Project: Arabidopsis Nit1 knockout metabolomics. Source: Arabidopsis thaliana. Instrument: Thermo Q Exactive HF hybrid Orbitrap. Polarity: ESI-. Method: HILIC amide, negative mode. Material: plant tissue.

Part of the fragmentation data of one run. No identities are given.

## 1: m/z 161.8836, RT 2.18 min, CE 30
161.884 ... 14
115.920 ... 100
61.987 ... 29

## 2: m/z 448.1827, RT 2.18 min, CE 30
61.987 ... 100

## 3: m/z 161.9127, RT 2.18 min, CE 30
161.913 ... 29
115.920 ... 100
61.987 ... 31

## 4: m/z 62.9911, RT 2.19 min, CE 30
62.991 ... 30
62.984 ... 100

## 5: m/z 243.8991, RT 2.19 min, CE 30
243.899 ... 43
215.920 ... 2
197.906 ... 44
151.914 ... 3
103.919 ... 2
61.987 ... 100

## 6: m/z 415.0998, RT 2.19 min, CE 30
206.031 ... 2
61.987 ... 100

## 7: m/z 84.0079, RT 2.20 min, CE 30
77.038 ... 100
67.955 ... 99
57.660 ... 92

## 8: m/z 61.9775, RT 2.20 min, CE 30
61.987 ... 100

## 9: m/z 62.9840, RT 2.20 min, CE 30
62.991 ... 29
62.984 ... 100

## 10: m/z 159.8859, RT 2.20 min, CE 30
159.886 ... 50
113.925 ... 14
61.987 ... 100

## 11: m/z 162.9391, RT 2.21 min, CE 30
116.920 ... 14
61.987 ... 100

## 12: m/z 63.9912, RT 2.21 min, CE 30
63.991 ... 100

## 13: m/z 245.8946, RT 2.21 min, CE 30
245.895 ... 45
199.901 ... 40
61.987 ... 100

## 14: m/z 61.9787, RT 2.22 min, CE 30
61.987 ... 100

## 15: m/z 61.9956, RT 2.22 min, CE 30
61.987 ... 100

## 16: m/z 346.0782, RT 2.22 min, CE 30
61.987 ... 100

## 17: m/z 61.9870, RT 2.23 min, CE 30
61.987 ... 100

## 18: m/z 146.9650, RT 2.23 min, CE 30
87.007 ... 27
61.987 ... 100

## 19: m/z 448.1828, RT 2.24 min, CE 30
61.987 ... 100

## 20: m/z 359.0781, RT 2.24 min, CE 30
61.987 ... 100

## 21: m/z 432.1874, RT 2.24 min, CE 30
61.987 ... 100

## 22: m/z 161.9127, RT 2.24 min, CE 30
161.913 ... 32
115.920 ... 100
61.987 ... 38

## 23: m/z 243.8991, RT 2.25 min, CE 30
243.899 ... 41
215.920 ... 2
197.906 ... 44
151.913 ... 3
103.919 ... 2
61.987 ... 100

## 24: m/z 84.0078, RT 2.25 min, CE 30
69.622 ... 84
67.874 ... 84
58.914 ... 72
54.384 ... 72
50.208 ... 100

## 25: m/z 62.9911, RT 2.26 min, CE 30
62.991 ... 29
62.984 ... 100

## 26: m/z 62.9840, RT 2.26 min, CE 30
62.991 ... 30
62.984 ... 100

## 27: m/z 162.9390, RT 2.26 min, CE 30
116.920 ... 16
61.987 ... 100

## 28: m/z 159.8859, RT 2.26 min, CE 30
159.886 ... 51
113.925 ... 13
113.893 ... 3
61.987 ... 100

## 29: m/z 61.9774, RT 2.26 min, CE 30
61.987 ... 100

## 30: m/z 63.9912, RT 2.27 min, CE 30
63.991 ... 100

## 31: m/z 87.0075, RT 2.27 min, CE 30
87.008 ... 100
77.909 ... 1
72.992 ... 9
59.013 ... 3
51.019 ... 1

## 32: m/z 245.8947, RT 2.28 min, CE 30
245.895 ... 39
199.901 ... 38
153.908 ... 2
61.987 ... 100

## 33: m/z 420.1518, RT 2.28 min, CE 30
61.987 ... 100

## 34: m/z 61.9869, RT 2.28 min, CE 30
61.987 ... 100

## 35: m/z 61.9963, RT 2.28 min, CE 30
61.987 ... 100

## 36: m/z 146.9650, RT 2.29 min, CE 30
87.008 ... 26
61.987 ... 100

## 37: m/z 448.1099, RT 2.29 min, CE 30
61.987 ... 100

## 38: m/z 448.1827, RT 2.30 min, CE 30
61.987 ... 100

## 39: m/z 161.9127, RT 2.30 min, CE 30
161.913 ... 29
115.920 ... 100
61.987 ... 23

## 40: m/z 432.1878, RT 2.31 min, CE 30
61.987 ... 100
